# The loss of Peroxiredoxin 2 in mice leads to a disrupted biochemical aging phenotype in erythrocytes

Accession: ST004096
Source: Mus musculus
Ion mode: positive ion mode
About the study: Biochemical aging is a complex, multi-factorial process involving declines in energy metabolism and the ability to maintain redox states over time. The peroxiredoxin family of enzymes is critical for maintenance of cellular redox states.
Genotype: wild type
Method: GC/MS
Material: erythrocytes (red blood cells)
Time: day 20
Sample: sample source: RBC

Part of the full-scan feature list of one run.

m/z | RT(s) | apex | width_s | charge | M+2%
217.0 | 183 | 2.6e5 | 1 | - | -
208.1 | 183 | 2.4e5 | 2 | - | -
127.4 | 183 | 8.4e4 | 1 | - | -
203.7 | 183 | 2.5e5 | 1 | - | -
202.9 | 183 | 2.2e5 | 1 | - | -
216.0 | 183 | 1.0e5 | 1 | - | -
202.1 | 183 | 9.1e4 | 1 | - | -
123.3 | 183 | 6.4e4 | 2 | - | -
113.6 | 185 | 1.8e5 | 2 | - | -
256.3 | 186 | 1.0e5 | 2 | - | -
166.1 | 187 | 2.3e5 | 1 | 1 | -
258.0 | 187 | 7.5e4 | 3 | - | -
142.2 | 187 | 1.6e5 | 1 | - | -
114.0 | 187 | 1.0e5 | 2 | - | -
50.3 | 187 | 1.0e5 | 2 | - | -
158.2 | 187 | 7.4e4 | 3 | - | -
160.2 | 187 | 6.9e4 | 2 | - | -
129.1 | 187 | 2.7e5 | 2 | - | -
143.3 | 187 | 2.5e5 | 2 | - | -
159.2 | 187 | 1.6e5 | 2 | - | -
282.2 | 187 | 8.5e4 | 3 | - | -
185.8 | 187 | 1.7e5 | 2 | - | -
128.3 | 187 | 1.3e5 | 2 | - | -
280.9 | 188 | 1.5e5 | 2 | - | -
256.1 | 188 | 7.4e4 | 2 | - | -
175.7 | 188 | 6.3e4 | 2 | - | -
118.1 | 188 | 6.0e4 | 2 | - | -
205.6 | 188 | 6.6e4 | 4 | - | -
152.1 | 189 | 2.5e5 | 1 | - | -
245.1 | 189 | 1.4e5 | 1 | - | -
149.9 | 189 | 1.1e5 | 2 | - | -
169.7 | 189 | 6.6e4 | 2 | - | -
144.9 | 189 | 6.3e4 | 1 | - | -
186.6 | 189 | 2.1e5 | 1 | - | -
176.2 | 189 | 9.0e4 | 1 | - | -
257.3 | 190 | 1.1e5 | 2 | - | -
154.3 | 190 | 7.2e4 | 2 | - | -
195.0 | 190 | 6.1e4 | 3 | - | -
101.0 | 190 | 1.5e5 | 2 | - | -
180.4 | 191 | 9.2e4 | 1 | - | -
179.5 | 191 | 7.6e4 | 1 | - | -
83.2 | 191 | 6.1e4 | 4 | - | -
145.0 | 191 | 3.0e5 | 2 | - | -
79.1 | 191 | 2.6e5 | 1 | - | -
137.0 | 191 | 2.0e5 | 1 | - | -
115.0 | 191 | 1.5e5 | 1 | - | -
92.1 | 191 | 1.4e5 | 1 | - | -
94.9 | 191 | 1.1e5 | 1 | - | -
98.1 | 191 | 1.1e5 | 5 | - | -
143.1 | 191 | 1.0e5 | 2 | - | -
186.3 | 191 | 8.5e4 | 5 | - | -
91.2 | 191 | 6.9e4 | 1 | - | -
151.9 | 191 | 2.9e5 | 1 | - | -
145.4 | 191 | 2.8e5 | 2 | - | -
52.0 | 191 | 2.7e5 | 1 | - | -
151.1 | 191 | 2.5e5 | 1 | - | -
139.0 | 191 | 2.2e5 | 1 | 1 | 21
65.1 | 191 | 2.0e5 | 1 | - | -
67.0 | 191 | 1.6e5 | 1 | - | -
103.0 | 191 | 1.4e5 | 2 | - | -
105.1 | 191 | 1.3e5 | 1 | - | -
94.2 | 191 | 9.6e4 | 2 | - | -
144.2 | 191 | 8.0e4 | 1 | - | -
107.1 | 191 | 7.8e4 | 1 | - | -
113.2 | 191 | 7.1e4 | 2 | - | -
123.1 | 191 | 6.4e4 | 1 | - | -
134.1 | 191 | 6.1e4 | 2 | - | -
134.4 | 191 | 7.6e4 | 2 | - | -
88.1 | 192 | 1.7e5 | 1 | - | -
52.9 | 192 | 6.8e4 | 3 | - | -
206.3 | 192 | 9.6e4 | 4 | - | -
50.4 | 192 | 8.4e4 | 2 | - | -
221.3 | 192 | 8.2e4 | 3 | - | -
118.4 | 192 | 6.6e4 | 1 | - | -
187.2 | 193 | 2.3e5 | 5 | - | -
145.2 | 194 | 8.3e4 | 2 | - | -
187.0 | 194 | 8.3e4 | 3 | - | -
170.1 | 194 | 9.8e4 | 1 | - | -
146.0 | 195 | 1.2e5 | 3 | - | -
96.1 | 195 | 1.1e5 | 3 | - | -
85.1 | 196 | 7.5e4 | 2 | - | -
97.2 | 196 | 2.6e5 | 1 | 1 | -
209.1 | 196 | 1.3e5 | 10 | - | -
175.1 | 196 | 8.3e4 | 1 | - | -
132.1 | 196 | 7.3e4 | 4 | - | -
133.1 | 197 | 2.9e5 | 1 | - | -
150.1 | 197 | 1.4e5 | 2 | - | -
152.1 | 197 | 8.9e4 | 2 | - | -
93.1 | 197 | 2.1e5 | 2 | - | -
117.1 | 197 | 2.0e5 | 2 | - | -
153.1 | 197 | 1.3e5 | 2 | - | -
157.9 | 197 | 9.8e4 | 2 | - | -
83.1 | 197 | 7.4e4 | 2 | - | -
95.8 | 197 | 6.8e4 | 2 | - | -
95.0 | 197 | 2.5e5 | 1 | - | -
146.5 | 197 | 2.4e5 | 1 | - | -
51.1 | 197 | 8.7e4 | 3 | - | -
127.9 | 197 | 6.3e4 | 2 | - | -
54.0 | 198 | 1.1e5 | 2 | - | -
61.0 | 198 | 8.0e4 | 4 | - | -
114.1 | 198 | 6.7e4 | 2 | - | -
79.3 | 198 | 6.1e4 | 2 | - | -
115.1 | 198 | 1.1e5 | 2 | - | -
205.1 | 198 | 1.5e5 | 2 | - | -
101.1 | 198 | 8.9e4 | 1 | - | -
149.4 | 198 | 6.7e4 | 2 | - | -
206.3 | 198 | 2.5e5 | 1 | - | -
208.1 | 198 | 2.4e5 | 2 | - | -
133.2 | 198 | 1.9e5 | 2 | - | -
88.0 | 198 | 1.7e5 | 2 | - | -
203.4 | 198 | 7.4e4 | 2 | - | -
196.2 | 199 | 1.8e5 | 1 | - | -
283.2 | 199 | 9.3e4 | 1 | - | -
79.0 | 199 | 7.6e4 | 1 | - | -
195.4 | 199 | 7.5e4 | 2 | - | -
194.3 | 199 | 6.7e4 | 3 | - | -
267.2 | 200 | 6.6e4 | 2 | - | -
187.6 | 200 | 2.2e5 | 3 | - | -
120.4 | 200 | 8.7e4 | 3 | - | -
143.4 | 201 | 1.3e5 | 2 | - | -
99.1 | 201 | 1.6e5 | 1 | - | -
104.2 | 201 | 1.0e5 | 1 | - | -
141.7 | 201 | 6.8e4 | 2 | - | -
84.5 | 201 | 6.6e4 | 2 | - | -
70.9 | 202 | 8.9e4 | 4 | - | -
133.1 | 202 | 2.0e5 | 2 | 1 | -
66.8 | 202 | 2.0e5 | 1 | - | -
190.2 | 202 | 1.6e5 | 3 | - | -
113.2 | 202 | 1.6e5 | 1 | - | -
85.0 | 202 | 8.1e4 | 3 | - | -
52.1 | 202 | 2.3e5 | 1 | - | -
187.5 | 202 | 2.0e5 | 2 | - | -
130.2 | 202 | 1.8e5 | 1 | - | -
132.1 | 202 | 1.1e5 | 2 | - | -
119.1 | 202 | 8.6e4 | 1 | - | -
84.0 | 203 | 1.3e5 | 2 | - | -
78.1 | 203 | 1.5e5 | 1 | - | -
51.1 | 203 | 9.7e4 | 2 | - | -
200.2 | 203 | 9.1e4 | 2 | - | -
283.2 | 203 | 6.2e4 | 2 | - | -
52.2 | 204 | 8.5e4 | 1 | - | -
83.2 | 204 | 6.4e4 | 1 | - | -
119.1 | 204 | 7.1e4 | 2 | - | -
99.1 | 204 | 1.8e5 | 2 | - | -
114.4 | 204 | 1.7e5 | 1 | - | -
280.7 | 204 | 1.6e5 | 2 | - | -
237.3 | 204 | 1.2e5 | 1 | - | -
127.8 | 204 | 1.0e5 | 2 | - | -
140.4 | 204 | 9.9e4 | 2 | - | -
97.8 | 204 | 8.6e4 | 2 | - | -
65.3 | 204 | 7.9e4 | 2 | - | -
53.1 | 205 | 1.7e5 | 2 | - | -
113.6 | 205 | 1.3e5 | 1 | - | -
88.2 | 205 | 1.1e5 | 2 | - | -
155.7 | 205 | 1.1e5 | 1 | - | -
128.1 | 205 | 1.1e5 | 2 | - | -
140.9 | 205 | 1.1e5 | 2 | - | -
98.2 | 205 | 9.6e4 | 3 | - | -
156.4 | 205 | 9.3e4 | 2 | - | -
89.3 | 205 | 6.6e4 | 1 | - | -
126.1 | 205 | 6.2e4 | 2 | - | -
67.2 | 205 | 2.2e5 | 2 | - | -
141.3 | 205 | 1.6e5 | 2 | - | -
62.0 | 205 | 7.6e4 | 2 | - | -
241.2 | 205 | 9.1e4 | 1 | - | -
243.1 | 205 | 7.4e4 | 1 | - | -
242.2 | 205 | 6.4e4 | 2 | - | -
267.2 | 206 | 1.1e5 | 1 | - | -
56.4 | 206 | 1.2e5 | 2 | - | -
170.0 | 206 | 9.9e4 | 3 | - | -
57.2 | 207 | 1.7e5 | 1 | - | -
103.5 | 207 | 6.9e4 | 2 | - | -
87.1 | 207 | 1.4e5 | 1 | - | -
85.6 | 207 | 1.2e5 | 1 | - | -
187.3 | 208 | 7.7e4 | 2 | - | -
282.1 | 208 | 8.4e4 | 8 | - | -
95.1 | 209 | 6.3e4 | 3 | - | -
190.2 | 210 | 2.7e5 | 1 | - | -
132.1 | 210 | 2.6e5 | 1 | - | -
171.0 | 210 | 2.2e5 | 1 | - | -
158.2 | 210 | 2.2e5 | 1 | - | -
79.2 | 210 | 1.6e5 | 2 | - | -
97.2 | 210 | 8.7e4 | 2 | - | -
191.2 | 210 | 2.9e5 | 1 | - | -
146.1 | 210 | 2.0e5 | 1 | - | -
103.1 | 210 | 1.8e5 | 1 | - | -
120.2 | 210 | 1.3e5 | 3 | - | -
65.9 | 210 | 1.1e5 | 4 | - | -
83.1 | 210 | 7.4e4 | 2 | - | -
89.0 | 210 | 6.3e4 | 3 | - | -
178.2 | 210 | 6.2e4 | 1 | - | -
170.2 | 210 | 2.4e5 | 1 | - | -
157.8 | 210 | 1.9e5 | 1 | - | -
171.2 | 210 | 1.6e5 | 2 | - | -
133.1 | 210 | 1.5e5 | 2 | - | -
80.3 | 210 | 7.4e4 | 1 | - | -
96.7 | 210 | 6.3e4 | 2 | - | -
187.0 | 210 | 6.3e4 | 2 | - | -
237.2 | 210 | 2.1e5 | 1 | 1 | 13
148.9 | 210 | 9.2e4 | 3 | - | -
